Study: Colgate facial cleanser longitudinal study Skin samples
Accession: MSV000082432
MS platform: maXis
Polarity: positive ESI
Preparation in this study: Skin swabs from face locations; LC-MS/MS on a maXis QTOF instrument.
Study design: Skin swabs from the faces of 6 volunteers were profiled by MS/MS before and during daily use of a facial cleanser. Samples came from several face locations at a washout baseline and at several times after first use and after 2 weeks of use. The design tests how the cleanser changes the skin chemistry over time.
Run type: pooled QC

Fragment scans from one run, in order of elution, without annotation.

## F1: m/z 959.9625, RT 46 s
260.9574 43
453.9241 44
581.9251 28
594.6674 30
635.5868 29
792.5778 35
901.9941 30
915.9572 21
920.8124 28
957.9965 100

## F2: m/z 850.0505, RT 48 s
227.9288 8
245.9389 7
299.9367 8
319.9365 7
543.9617 10
675.9828 27
807.9959 100
808.9939 14
809.9830 8
850.0434 25

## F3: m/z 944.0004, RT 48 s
129.0530 9
227.0600 3
246.8217 3
366.0660 6
506.9234 3
573.0719 12
770.8284 7
866.5828 7
926.0341 4
943.9943 100

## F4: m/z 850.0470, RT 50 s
236.9573 8
246.9230 5
299.9198 7
369.9504 5
563.9681 7
655.9753 8
675.9825 12
808.0057 100
808.9932 8
850.0575 35

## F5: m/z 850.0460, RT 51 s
245.9386 5
247.9333 5
563.9575 5
583.9821 5
635.9523 5
655.9682 9
675.9794 19
807.9995 100
808.9987 14
850.0456 44

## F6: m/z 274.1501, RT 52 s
75.0410 36
91.0406 100
107.0718 30
126.0724 19
166.1094 15
195.1704 13
197.1979 11
232.1282 11
255.2283 11
274.1500 17

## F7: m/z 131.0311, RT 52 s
114.0560 16
131.0320 100

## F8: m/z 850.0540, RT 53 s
245.9421 15
299.9274 7
543.9535 13
563.9645 10
655.9680 12
675.9647 13
808.0001 100
808.9904 14
810.0123 10
850.0438 34

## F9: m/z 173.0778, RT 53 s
100.0799 13
110.1048 13
113.9900 17
137.0569 22
155.1059 12
157.0844 14
173.0804 100

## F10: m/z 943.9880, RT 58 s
130.9079 2
390.8758 2
529.4298 2
605.3306 7
656.0255 11
707.9208 5
827.3991 6
858.7227 5
941.4851 9
943.9983 100

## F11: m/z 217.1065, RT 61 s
109.0995 17
167.0331 23
172.8613 15
188.1478 17
217.1041 100

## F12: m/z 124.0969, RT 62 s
79.0527 53
100.9903 51
105.9320 54
107.0677 100
107.0910 14
112.9183 16

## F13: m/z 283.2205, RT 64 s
98.9763 65
151.1450 93
156.9725 95
157.1259 100
165.1002 96
192.0480 73
195.1759 79
199.0080 57
221.1911 61
239.2539 96

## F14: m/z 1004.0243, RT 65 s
84.0784 7
474.9026 8
671.0164 10
826.6795 8
922.0173 12
943.9984 100
944.9227 6
944.9874 10
946.0039 11
946.9804 8

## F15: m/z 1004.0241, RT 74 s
84.0840 36
433.9325 11
470.6627 8
485.8515 15
606.7180 11
706.9089 10
922.0031 8
944.0009 100
944.9813 10
969.6260 10

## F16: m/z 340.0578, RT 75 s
210.1971 20
237.1352 10
297.1763 13
300.1580 12
321.7814 10
322.7642 6
335.0335 5
338.1127 13
340.0579 100

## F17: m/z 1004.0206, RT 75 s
84.0792 30
85.0838 9
86.0570 7
251.1973 12
337.1642 9
681.8073 9
922.0212 14
923.0154 11
943.9835 100
944.9986 46

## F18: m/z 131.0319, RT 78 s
85.0582 12
91.0560 22
113.9815 5
131.0321 100

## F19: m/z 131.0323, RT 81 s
112.0364 10
131.0322 100

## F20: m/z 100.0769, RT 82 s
100.0762 100

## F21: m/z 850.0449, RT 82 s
227.9292 5
322.9366 5
429.9552 5
543.9631 7
563.9662 7
675.9856 19
695.9855 6
808.0076 100
809.0107 28
850.0419 33

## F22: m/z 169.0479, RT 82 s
133.0802 30
151.0988 100

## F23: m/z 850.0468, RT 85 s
227.9257 11
236.9693 6
411.9429 7
431.9503 8
563.9665 6
655.9930 7
675.9943 16
808.0019 100
809.0034 13
850.0562 45

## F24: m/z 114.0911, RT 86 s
86.0613 9
114.0917 100

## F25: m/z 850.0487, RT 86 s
175.9835 6
451.9587 10
544.9660 8
563.9683 8
583.9852 7
655.9749 7
675.9846 23
807.9980 100
809.0018 22
850.0501 32

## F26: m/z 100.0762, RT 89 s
100.0766 100

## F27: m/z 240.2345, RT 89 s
95.0827 17
127.0301 22
131.0254 22
177.0022 7
191.0269 22
205.1944 37
223.2053 16
240.2327 100

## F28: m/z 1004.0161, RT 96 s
83.0732 9
84.0790 15
614.7180 5
615.9478 10
631.8566 5
886.1412 6
921.9876 6
943.9868 100
945.0110 19
946.0189 10

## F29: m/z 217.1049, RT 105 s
165.9309 14
173.1176 33
183.0998 17
195.0100 10
217.1057 100

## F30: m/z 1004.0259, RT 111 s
80.0495 8
84.0824 21
413.2584 6
563.9080 6
741.2073 5
943.9861 100
944.0822 7
944.9930 13
945.4940 6
945.9758 7

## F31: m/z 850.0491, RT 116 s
236.9588 5
245.9387 5
319.9366 6
451.9560 5
543.9658 6
563.9752 6
675.9846 9
808.0027 100
809.0031 19
850.0458 41

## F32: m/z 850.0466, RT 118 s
268.0113 4
299.9275 4
319.9351 5
411.9453 6
562.9766 4
635.9594 5
675.9717 12
808.0012 100
808.9992 14
850.0480 28

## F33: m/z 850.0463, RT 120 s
228.9058 7
236.9608 6
247.9384 6
543.9705 5
583.9822 10
675.9731 13
676.9868 6
807.9944 100
809.0010 23
850.0451 46

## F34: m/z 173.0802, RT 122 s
75.0446 23
133.0397 9
155.1116 18
156.0987 13
157.0854 16
173.0766 100

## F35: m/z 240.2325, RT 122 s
75.0455 39
91.0412 45
131.0314 100
215.0262 32
221.2242 27
223.1295 41
225.1746 20

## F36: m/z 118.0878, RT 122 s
117.7672 9
117.8287 7
118.0859 100

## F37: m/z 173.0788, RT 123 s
99.0067 11
110.1061 9
131.9734 6
131.9983 9
143.9926 6
150.0097 7
153.1312 7
171.0726 11
173.0792 100

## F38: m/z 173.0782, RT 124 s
95.0851 10
115.0074 13
132.0731 11
157.0851 9
173.0794 100

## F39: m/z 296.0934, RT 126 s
145.0129 10
165.1668 6
169.1594 7
236.0629 13
239.2302 5
253.9541 3
257.2556 7
261.1595 11
296.0923 100

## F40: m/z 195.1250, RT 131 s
101.0592 21
170.9623 17
179.0922 86
182.1021 21
195.1226 100

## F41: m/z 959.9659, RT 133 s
293.1762 17
310.9560 23
340.9226 25
565.9606 16
715.8506 17
770.9587 17
793.9385 16
843.9595 18
957.9949 72
959.9596 100

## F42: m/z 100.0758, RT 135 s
83.0461 9
100.0758 100

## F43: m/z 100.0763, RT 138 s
76.1295 4
100.0760 100

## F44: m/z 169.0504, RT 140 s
98.9748 13
130.0901 19
133.0830 15
151.0943 33
152.1095 12
169.0470 100

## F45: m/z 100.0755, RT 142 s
100.0754 100
100.1150 13

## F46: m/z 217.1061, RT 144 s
117.0745 60
155.1409 100
184.0536 14
199.0619 71
201.1121 65

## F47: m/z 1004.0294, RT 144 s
84.0823 19
301.0705 17
307.0817 14
573.0932 13
579.1450 13
629.9523 15
826.8973 20
941.5989 17
943.9921 100
1001.9344 13

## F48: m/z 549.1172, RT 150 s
173.0353 9
204.0473 28
227.0812 8
271.0290 11
279.0932 100
280.0968 14
297.1790 9
299.9260 8
301.0694 12
307.1978 8

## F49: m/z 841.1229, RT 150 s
293.0136 51
301.0710 100
302.0684 14
316.0089 13
363.0186 13
407.9207 11
427.1404 12
572.0926 12
747.0745 12
764.8711 13

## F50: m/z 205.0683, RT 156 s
99.0026 37
115.1068 10
153.8249 5
169.0840 12
175.0205 37
175.9736 5
181.9368 14
193.9872 15
205.0707 100

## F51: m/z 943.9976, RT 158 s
293.0305 10
300.9923 18
468.8069 11
510.8067 11
514.9885 14
585.9611 12
729.0440 10
755.0154 9
808.0245 11
943.9944 100

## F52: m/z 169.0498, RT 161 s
133.0868 22
145.9885 16
148.1638 9
151.0512 20
151.0935 58
152.1015 20
169.0493 100

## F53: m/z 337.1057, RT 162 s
145.0840 13
253.1402 12
272.2694 18
284.9866 20
294.9961 10
311.1903 13
312.0428 13
313.9824 12
335.2637 11
337.1067 100

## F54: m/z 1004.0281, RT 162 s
83.0584 15
84.0807 25
332.0924 10
464.0456 10
565.9756 10
714.8576 12
922.9860 11
923.0228 11
943.9852 100
944.9928 43

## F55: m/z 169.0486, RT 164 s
142.1011 21
151.0959 30
169.0485 100

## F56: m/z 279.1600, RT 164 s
105.0721 23
107.0692 26
142.9935 19
149.0221 38
171.1440 25
173.0426 100
174.0423 19
179.1382 14
205.0952 26
243.1268 24

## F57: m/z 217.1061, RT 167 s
93.0697 17
137.1280 15
139.1083 18
143.0635 20
165.1286 9
201.8812 5
217.1036 100

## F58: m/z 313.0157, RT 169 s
149.0612 20
165.1680 10
181.0816 10
184.0031 28
239.1578 12
275.1969 12
303.1840 11
311.1902 13
311.2158 17
313.0154 100

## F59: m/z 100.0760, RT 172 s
100.0392 10
100.0754 100

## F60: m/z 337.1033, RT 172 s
212.0047 14
294.1278 5
307.1095 16
313.2001 12
319.2020 14
331.2115 9
337.1046 100
